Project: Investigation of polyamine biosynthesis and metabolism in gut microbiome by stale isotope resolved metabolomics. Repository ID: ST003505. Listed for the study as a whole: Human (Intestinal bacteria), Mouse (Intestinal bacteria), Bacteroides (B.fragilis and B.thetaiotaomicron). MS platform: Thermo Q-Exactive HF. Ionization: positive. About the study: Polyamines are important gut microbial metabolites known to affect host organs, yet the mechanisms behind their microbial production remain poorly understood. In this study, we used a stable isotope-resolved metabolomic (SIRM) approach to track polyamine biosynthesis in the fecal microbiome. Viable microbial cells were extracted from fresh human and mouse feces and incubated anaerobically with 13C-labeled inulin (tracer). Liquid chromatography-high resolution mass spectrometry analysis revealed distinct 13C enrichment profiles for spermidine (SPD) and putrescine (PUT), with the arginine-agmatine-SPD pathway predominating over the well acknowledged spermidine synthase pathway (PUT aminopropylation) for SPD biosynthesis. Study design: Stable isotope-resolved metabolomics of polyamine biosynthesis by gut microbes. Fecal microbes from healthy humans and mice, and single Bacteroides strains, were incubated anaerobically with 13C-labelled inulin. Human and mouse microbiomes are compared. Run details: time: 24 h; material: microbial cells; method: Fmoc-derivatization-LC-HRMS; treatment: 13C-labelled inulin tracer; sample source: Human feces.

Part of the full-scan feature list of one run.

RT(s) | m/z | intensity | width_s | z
454 | 270.2787 | 4.8e5 | 5 | 1
454 | 337.1541 | 2.8e6 | 5 | 1
454 | 194.0478 | 7.1e5 | 4 | -
454 | 359.1353 | 4.9e5 | 4 | 1
455 | 114.0915 | 2.8e6 | 12 | -
455 | 80.0500 | 1.4e6 | 19 | -
455 | 416.1154 | 9.9e5 | 5 | 1
455 | 120.0292 | 5.5e5 | 3 | -
455 | 315.1332 | 6.7e5 | 4 | -
455 | 298.1069 | 6.0e5 | 4 | 1
455 | 427.2132 | 5.3e5 | 3 | 1
456 | 81.0704 | 2.4e6 | 3 | -
456 | 104.0497 | 2.8e6 | 5 | 1
456 | 101.0964 | 1.5e6 | 3 | -
456 | 135.1166 | 1.3e6 | 80 | -
456 | 130.1544 | 1.4e6 | 8 | -
457 | 258.2787 | 2.1e6 | 6 | -
457 | 346.3308 | 1.1e6 | 4 | -
458 | 91.9871 | 1.1e6 | 1 | -
458 | 553.1398 | 4.9e5 | 3 | 2
458 | 116.0527 | 2.0e6 | 46 | -
458 | 176.0614 | 9.9e5 | 4 | -
458 | 178.8210 | 6.4e5 | 5 | -
458 | 179.3515 | 5.1e5 | 2 | -
458 | 356.2893 | 4.8e5 | 2 | -
459 | 729.2467 | 1.3e6 | 7 | -
459 | 180.1010 | 9.5e5 | 5 | -
459 | 552.6383 | 8.2e5 | 3 | -
459 | 111.1170 | 6.3e5 | 7 | -
459 | 240.1952 | 8.7e5 | 4 | -
459 | 355.9313 | 6.8e5 | 5 | -
459 | 409.1751 | 5.3e5 | 2 | -
459 | 81.0704 | 2.0e6 | 2 | -
459 | 117.0376 | 1.5e6 | 7 | -
459 | 135.0480 | 1.1e6 | 10 | -
459 | 152.0613 | 7.7e5 | 3 | -
459 | 318.2998 | 6.9e5 | 3 | -
459 | 166.0732 | 6.9e5 | 2 | -
460 | 713.2230 | 2.6e6 | 5 | -
460 | 180.0803 | 1.8e6 | 8 | -
460 | 611.2010 | 1.4e6 | 4 | -
460 | 180.0386 | 1.4e6 | 6 | -
460 | 376.1470 | 8.5e5 | 5 | -
460 | 447.3462 | 1.0e6 | 7 | -
460 | 128.1433 | 5.1e5 | 3 | -
460 | 165.0696 | 2.7e6 | 8 | -
460 | 294.1120 | 2.6e6 | 7 | -
460 | 177.0699 | 2.2e6 | 4 | -
460 | 101.0964 | 1.8e6 | 9 | -
460 | 176.0616 | 1.4e6 | 4 | -
460 | 180.0777 | 7.3e5 | 2 | -
461 | 387.1543 | 2.1e6 | 10 | -
461 | 160.0238 | 1.7e6 | 4 | -
461 | 89.0272 | 6.9e5 | 6 | -
461 | 728.2437 | 3.0e6 | 7 | -
461 | 127.1117 | 9.0e5 | 2 | -
461 | 167.0852 | 7.7e5 | 7 | -
461 | 83.0860 | 7.7e5 | 3 | -
461 | 612.2043 | 7.1e5 | 3 | -
461 | 79.0224 | 5.5e5 | 7 | -
462 | 137.1323 | 1.1e6 | 3 | -
462 | 301.0584 | 8.0e5 | 2 | -
462 | 180.1014 | 2.2e6 | 7 | -
463 | 482.2280 | 8.4e5 | 9 | -
463 | 179.1079 | 8.3e5 | 6 | -
463 | 445.1598 | 6.9e5 | 9 | -
463 | 152.0613 | 6.4e5 | 3 | -
463 | 179.1501 | 2.8e6 | 4 | 1
463 | 443.1596 | 8.1e5 | 4 | -
463 | 355.2108 | 6.1e5 | 4 | -
463 | 182.0679 | 5.7e5 | 7 | -
463 | 356.2930 | 5.4e5 | 4 | -
463 | 588.1636 | 8.9e5 | 5 | -
464 | 81.0704 | 2.5e6 | 9 | -
464 | 129.1274 | 8.5e5 | 52 | -
464 | 130.1225 | 5.0e5 | 1 | -
464 | 450.2380 | 6.3e5 | 5 | -
464 | 333.0746 | 6.1e5 | 5 | -
464 | 130.1538 | 1.3e6 | 5 | -
464 | 111.0806 | 5.3e5 | 14 | -
465 | 130.1986 | 5.0e5 | 5 | -
465 | 734.2021 | 4.9e5 | 7 | -
465 | 136.0214 | 2.0e6 | 19 | -
465 | 207.1225 | 8.8e5 | 6 | -
465 | 253.0854 | 8.2e5 | 6 | -
465 | 98.0240 | 6.8e5 | 6 | -
465 | 171.1014 | 6.5e5 | 3 | -
465 | 667.2268 | 5.6e5 | 4 | -
465 | 395.0715 | 8.0e5 | 5 | -
465 | 153.0908 | 4.8e5 | 10 | -
466 | 268.1327 | 1.3e6 | 7 | -
466 | 300.0604 | 7.3e5 | 46 | -
466 | 209.0958 | 1.9e6 | 7 | 1
466 | 88.1125 | 1.4e6 | 55 | -
466 | 314.1288 | 6.2e5 | 6 | -
466 | 145.1221 | 5.5e5 | 50 | -
466 | 97.1015 | 5.4e5 | 13 | -
467 | 179.1515 | 6.3e5 | 2 | -
467 | 91.0394 | 1.8e6 | 27 | -
467 | 224.0624 | 6.1e5 | 50 | -
468 | 733.1992 | 1.3e6 | 6 | -
468 | 183.0802 | 4.9e5 | 13 | -
468 | 334.1044 | 1.8e6 | 5 | 1
468 | 130.1541 | 1.4e6 | 5 | -
468 | 357.1801 | 1.2e6 | 7 | 1
468 | 130.1983 | 5.3e5 | 3 | -
468 | 114.0915 | 2.8e6 | 3 | -
468 | 214.0892 | 1.4e6 | 56 | -
468 | 280.1620 | 7.4e5 | 52 | -
469 | 118.0863 | 7.8e5 | 9 | -
469 | 101.0964 | 1.6e6 | 20 | -
469 | 130.1537 | 1.3e6 | 2 | -
469 | 447.1884 | 5.0e5 | 5 | -
469 | 225.1958 | 5.0e5 | 8 | -
470 | 426.2097 | 4.9e5 | 5 | -
470 | 114.0915 | 3.0e6 | 1 | -
470 | 409.1751 | 1.0e6 | 6 | 1
470 | 300.2893 | 1.0e6 | 6 | 1
470 | 494.2280 | 9.4e5 | 7 | -
470 | 282.2788 | 5.9e5 | 7 | -
470 | 130.1987 | 5.5e5 | 5 | -
470 | 516.2101 | 4.9e5 | 5 | 1
471 | 427.2132 | 2.5e6 | 6 | 1
471 | 449.1952 | 8.7e5 | 5 | -
471 | 425.2064 | 1.2e6 | 5 | -
471 | 81.0705 | 2.1e6 | 2 | -
472 | 272.2944 | 2.1e6 | 7 | -
472 | 149.0447 | 7.6e5 | 26 | -
472 | 130.1541 | 1.6e6 | 8 | -
472 | 501.2020 | 5.2e5 | 7 | -
472 | 104.0497 | 2.5e6 | 3 | -
472 | 435.1909 | 1.6e6 | 7 | 1
473 | 195.1378 | 1.9e6 | 5 | 1
473 | 300.2165 | 1.3e6 | 4 | 1
473 | 130.1182 | 5.0e5 | 3 | -
474 | 272.1852 | 2.9e6 | 5 | 1
474 | 81.0704 | 2.2e6 | 11 | -
474 | 130.1653 | 1.2e6 | 5 | -
474 | 326.1381 | 1.1e6 | 6 | -
474 | 109.1014 | 7.5e5 | 48 | -
474 | 151.1480 | 6.1e5 | 6 | -
474 | 89.0602 | 3.0e6 | 1 | -
474 | 172.1694 | 2.7e6 | 6 | -
474 | 116.0527 | 1.8e6 | 22 | -
474 | 115.1119 | 1.1e6 | 34 | 1
475 | 130.1191 | 5.2e5 | 2 | -
475 | 179.0209 | 6.4e5 | 2 | -
476 | 136.0755 | 2.3e6 | 2 | -
476 | 348.1200 | 1.6e6 | 3 | 1
476 | 130.1544 | 1.8e6 | 10 | -
476 | 97.0651 | 5.7e5 | 14 | -
477 | 79.0548 | 2.0e6 | 27 | -
477 | 302.2685 | 5.3e5 | 6 | -
478 | 262.0834 | 2.7e6 | 3 | 1
478 | 421.1751 | 1.1e6 | 5 | -
478 | 180.0650 | 7.6e5 | 6 | -
478 | 191.0852 | 4.9e5 | 7 | -
478 | 173.1194 | 2.1e6 | 6 | -
478 | 147.0439 | 1.0e6 | 5 | -
479 | 240.1014 | 2.7e6 | 5 | 1
479 | 257.1280 | 2.1e6 | 6 | 1
479 | 130.1542 | 1.5e6 | 7 | -
479 | 137.1323 | 9.0e5 | 25 | -
479 | 137.0596 | 6.3e5 | 50 | -
479 | 176.0613 | 4.9e5 | 1 | 1
479 | 393.1837 | 4.8e5 | 3 | 1
479 | 214.1222 | 2.9e6 | 2 | -
479 | 183.0841 | 1.7e6 | 5 | -
479 | 145.1334 | 6.8e5 | 7 | -
479 | 103.0756 | 4.8e5 | 2 | -
479 | 129.1022 | 7.8e5 | 5 | -
479 | 224.1277 | 7.8e5 | 38 | -
479 | 147.1401 | 7.2e5 | 4 | -
479 | 259.0750 | 5.2e5 | 3 | -
479 | 121.0648 | 5.2e5 | 35 | -
480 | 171.1125 | 2.8e6 | 5 | 1
480 | 136.0214 | 1.8e6 | 7 | -
480 | 123.0441 | 2.1e6 | 6 | -
480 | 226.0706 | 1.6e6 | 6 | 1
480 | 130.1631 | 1.4e6 | 27 | -
480 | 119.0493 | 1.2e6 | 7 | -
480 | 397.1752 | 1.1e6 | 6 | -
480 | 360.3465 | 8.6e5 | 5 | 1
480 | 360.1589 | 8.2e5 | 6 | -
480 | 419.1571 | 6.1e5 | 7 | -
480 | 426.1304 | 2.1e6 | 6 | 1
480 | 118.0652 | 1.2e6 | 11 | -
481 | 373.3029 | 7.9e5 | 10 | 1
481 | 165.0910 | 5.6e5 | 8 | -
481 | 130.1541 | 1.7e6 | 11 | -
481 | 295.2870 | 1.6e6 | 7 | 1
481 | 226.0197 | 1.2e6 | 5 | -
481 | 302.3048 | 1.1e6 | 7 | 1
481 | 118.0863 | 1.0e6 | 13 | -
481 | 470.0696 | 5.7e5 | 5 | -
481 | 448.0876 | 1.4e6 | 6 | 1
481 | 179.0600 | 5.2e5 | 3 | -
482 | 179.0953 | 2.3e6 | 2 | 1
482 | 405.1875 | 6.8e5 | 5 | -
482 | 120.0291 | 4.9e5 | 7 | -
482 | 125.0960 | 4.9e5 | 4 | -
482 | 332.3153 | 1.8e6 | 6 | -
482 | 275.2577 | 5.6e5 | 47 | -
483 | 315.1332 | 1.4e6 | 7 | -
483 | 305.3027 | 8.4e5 | 6 | -
483 | 89.0601 | 2.9e6 | 4 | -
483 | 209.0594 | 4.8e5 | 12 | -
483 | 350.0783 | 2.1e6 | 5 | 1
484 | 330.1525 | 1.0e6 | 6 | -
484 | 130.1986 | 6.0e5 | 11 | -
484 | 81.0704 | 2.2e6 | 3 | -
485 | 114.0915 | 2.9e6 | 3 | -
485 | 441.2013 | 7.2e5 | 8 | 1
485 | 392.1097 | 6.6e5 | 5 | 1
485 | 343.1646 | 6.5e5 | 5 | 1
485 | 89.0601 | 2.7e6 | 2 | -
485 | 357.1801 | 1.4e6 | 6 | 1
486 | 79.0548 | 1.6e6 | 4 | -
486 | 193.1010 | 2.0e6 | 6 | 1
486 | 256.2993 | 6.5e5 | 8 | -
487 | 136.0214 | 1.7e6 | 2 | -
487 | 130.1987 | 6.5e5 | 3 | -
487 | 490.1635 | 5.6e5 | 5 | 1
487 | 118.0652 | 9.1e5 | 3 | 1
487 | 299.3052 | 8.8e5 | 7 | 1
488 | 251.0692 | 2.0e6 | 6 | 1
488 | 91.0394 | 1.7e6 | 5 | -
489 | 412.3203 | 1.8e6 | 5 | 1
489 | 362.1355 | 1.7e6 | 7 | -
490 | 102.1280 | 1.6e6 | 22 | -
491 | 100.0760 | 1.7e6 | 7 | -
491 | 104.0497 | 2.4e6 | 3 | -
491 | 162.0758 | 8.8e5 | 6 | -
491 | 149.0447 | 6.1e5 | 13 | -
492 | 89.0602 | 2.9e6 | 6 | -
492 | 385.2115 | 2.3e6 | 6 | 1
492 | 344.3153 | 1.7e6 | 9 | 1
492 | 130.1992 | 6.2e5 | 2 | -
492 | 80.0500 | 1.4e6 | 20 | -
492 | 296.1641 | 6.3e5 | 6 | -
492 | 130.1542 | 1.7e6 | 6 | -
495 | 91.0394 | 1.6e6 | 10 | -
495 | 104.0498 | 2.8e6 | 3 | 1
495 | 116.0528 | 1.7e6 | 3 | -
496 | 136.0214 | 1.8e6 | 8 | -
496 | 213.0462 | 1.3e6 | 6 | 1
496 | 226.1223 | 1.3e6 | 6 | 1
497 | 172.1693 | 8.5e5 | 8 | 1
497 | 98.5123 | 4.9e5 | 17 | -
498 | 89.0602 | 2.9e6 | 3 | -
498 | 81.0704 | 2.2e6 | 4 | -
498 | 130.1543 | 1.7e6 | 9 | -
498 | 116.0707 | 1.7e6 | 1 | -
498 | 130.1989 | 5.7e5 | 4 | -
499 | 114.0915 | 3.0e6 | 5 | -
499 | 104.0497 | 1.4e6 | 2 | -
499 | 102.1280 | 1.8e6 | 5 | -
499 | 411.1907 | 8.3e5 | 17 | -
499 | 443.1603 | 7.4e5 | 7 | -
499 | 130.1183 | 6.5e5 | 2 | -
499 | 161.0958 | 5.9e5 | 13 | -
500 | 88.0761 | 5.4e5 | 43 | -
500 | 149.9773 | 6.9e5 | 13 | -
500 | 179.1062 | 5.9e5 | 7 | -
500 | 130.1193 | 6.5e5 | 3 | 1
501 | 102.1280 | 1.7e6 | 2 | -
501 | 117.0740 | 1.3e6 | 2 | -
502 | 114.0915 | 2.9e6 | 3 | -
502 | 130.1541 | 1.7e6 | 7 | -
502 | 130.1989 | 6.3e5 | 4 | -
503 | 177.0544 | 1.4e6 | 8 | 1
503 | 692.2953 | 5.9e5 | 5 | -
503 | 355.1645 | 1.0e6 | 5 | 1
503 | 235.1176 | 9.2e5 | 6 | -
504 | 81.0704 | 2.3e6 | 4 | -
504 | 698.2541 | 7.9e5 | 6 | -
504 | 369.1803 | 7.7e5 | 7 | 1
504 | 179.0769 | 6.4e5 | 4 | -
504 | 142.0496 | 6.3e5 | 5 | -
504 | 179.0936 | 5.7e5 | 7 | -
504 | 104.0497 | 2.7e6 | 4 | -
504 | 136.0214 | 1.8e6 | 8 | -
504 | 351.1697 | 1.4e6 | 6 | 1
504 | 159.0650 | 8.1e5 | 49 | -
504 | 217.1069 | 7.8e5 | 7 | -
505 | 376.0939 | 2.6e6 | 7 | 1
505 | 697.2508 | 1.8e6 | 5 | -
505 | 286.3099 | 1.2e6 | 6 | 1
505 | 384.1993 | 1.2e6 | 9 | 1
505 | 295.1519 | 7.6e5 | 6 | -
505 | 129.1022 | 5.3e5 | 5 | -
505 | 373.1514 | 4.9e5 | 4 | 1
505 | 81.0704 | 2.1e6 | 2 | -
505 | 130.1214 | 5.4e5 | 2 | -
506 | 346.3309 | 2.4e6 | 6 | 1
506 | 130.1641 | 1.7e6 | 55 | -
506 | 281.2946 | 7.5e5 | 7 | -
506 | 130.1987 | 6.5e5 | 3 | -
506 | 80.0500 | 1.6e6 | 21 | -
506 | 149.0447 | 6.8e5 | 13 | -
507 | 116.0527 | 2.1e6 | 48 | -
507 | 121.1012 | 7.6e5 | 48 | -
507 | 383.2230 | 2.1e6 | 6 | 1
507 | 185.1283 | 6.4e5 | 5 | 1
507 | 149.0958 | 4.9e5 | 6 | -
508 | 195.0801 | 6.9e5 | 6 | -
508 | 130.1541 | 1.6e6 | 8 | -
508 | 415.2103 | 8.0e5 | 5 | 1
509 | 130.1542 | 1.7e6 | 12 | -
509 | 149.9772 | 7.7e5 | 7 | -
509 | 104.0708 | 5.2e5 | 4 | -
510 | 81.0704 | 2.2e6 | 2 | -
510 | 87.0445 | 2.0e6 | 2 | -
510 | 143.1066 | 5.3e5 | 45 | -
510 | 209.0593 | 2.7e6 | 5 | 1
510 | 91.0393 | 1.6e6 | 6 | -
512 | 298.0812 | 5.6e5 | 34 | -
512 | 762.2331 | 7.2e5 | 5 | -
512 | 196.0754 | 6.0e5 | 5 | -
512 | 115.0339 | 2.3e6 | 7 | -
512 | 187.1113 | 1.9e6 | 6 | -
512 | 242.2836 | 1.4e6 | 5 | -
512 | 105.0337 | 8.8e5 | 5 | -
512 | 192.0406 | 8.6e5 | 2 | -
512 | 179.1489 | 8.2e5 | 2 | -
512 | 130.1993 | 6.4e5 | 5 | -
512 | 369.9306 | 4.8e5 | 2 | -
513 | 115.0718 | 1.0e6 | 3 | -
513 | 179.0604 | 5.4e5 | 2 | -
513 | 369.9398 | 1.4e6 | 3 | -
513 | 192.0587 | 1.2e6 | 2 | -
514 | 192.0407 | 1.3e6 | 2 | -
514 | 370.1726 | 8.4e5 | 2 | -
514 | 199.1801 | 7.7e5 | 2 | -
514 | 115.0059 | 1.6e6 | 2 | -
514 | 417.1917 | 9.0e5 | 3 | -
515 | 328.1443 | 1.6e6 | 6 | -
515 | 574.1630 | 1.5e6 | 3 | -
515 | 224.0627 | 5.9e5 | 3 | -
515 | 459.1750 | 5.8e5 | 3 | -
515 | 391.2835 | 1.4e6 | 58 | -
515 | 573.6619 | 1.3e6 | 8 | -
515 | 108.0527 | 9.1e5 | 2 | -
515 | 212.1065 | 1.9e6 | 7 | -
515 | 344.3152 | 1.6e6 | 3 | -
516 | 194.0961 | 2.8e6 | 8 | -
516 | 165.0696 | 2.1e6 | 8 | -
516 | 447.3463 | 1.1e6 | 4 | -
516 | 338.1020 | 9.4e5 | 3 | -
516 | 443.2164 | 4.8e5 | 4 | -
516 | 92.5310 | 2.2e6 | 8 | -
516 | 756.2743 | 1.4e6 | 7 | -
516 | 177.0697 | 1.4e6 | 6 | -
516 | 757.2773 | 1.1e6 | 3 | -
517 | 193.0468 | 5.9e5 | 9 | -
517 | 117.0455 | 1.1e6 | 5 | -
517 | 150.0644 | 7.9e5 | 6 | -
517 | 115.0058 | 1.9e6 | 4 | -
517 | 369.9389 | 1.9e6 | 2 | -
517 | 179.0218 | 1.6e6 | 7 | -
517 | 295.1154 | 8.1e5 | 7 | -
517 | 191.9789 | 6.3e5 | 7 | -
518 | 115.0443 | 1.8e6 | 7 | -
518 | 761.2298 | 1.7e6 | 14 | -
518 | 387.1801 | 8.7e5 | 1 | -
518 | 387.1280 | 7.8e5 | 5 | -
518 | 384.1077 | 7.6e5 | 4 | -
518 | 179.1503 | 1.5e6 | 4 | -
518 | 115.0726 | 1.5e6 | 4 | -
518 | 295.2870 | 1.1e6 | 4 | -
518 | 91.9868 | 1.0e6 | 1 | -
518 | 115.0462 | 1.0e6 | 4 | -
518 | 176.0615 | 9.8e5 | 8 | -
518 | 179.0983 | 9.6e5 | 7 | -
518 | 370.0829 | 9.4e5 | 3 | -
518 | 294.1482 | 7.1e5 | 5 | -
518 | 326.1278 | 5.0e5 | 7 | -
518 | 370.3212 | 1.3e6 | 4 | -
519 | 437.2060 | 1.5e6 | 7 | -
519 | 108.0527 | 1.3e6 | 11 | -
519 | 179.0657 | 6.2e5 | 2 | -
520 | 182.0679 | 6.4e5 | 6 | -
520 | 88.0397 | 4.8e5 | 2 | -
520 | 91.9873 | 7.3e5 | 2 | -
520 | 565.6723 | 5.8e5 | 4 | -
520 | 104.0497 | 2.5e6 | 4 | -
520 | 85.0653 | 1.0e6 | 35 | -
521 | 376.2585 | 6.7e5 | 5 | -
521 | 373.3027 | 5.1e5 | 6 | -
521 | 566.1745 | 7.0e5 | 2 | -
521 | 355.0692 | 4.9e5 | 75 | -
521 | 102.0916 | 8.1e5 | 70 | -
521 | 224.0628 | 5.3e5 | 2 | -
522 | 101.0964 | 1.6e6 | 23 | -
522 | 300.0604 | 6.2e5 | 16 | -
522 | 97.0651 | 6.1e5 | 52 | -
522 | 100.0396 | 4.7e5 | 2 | -
522 | 143.1428 | 8.6e5 | 113 | -
522 | 762.2323 | 6.6e5 | 2 | -
522 | 88.1125 | 1.8e6 | 55 | -
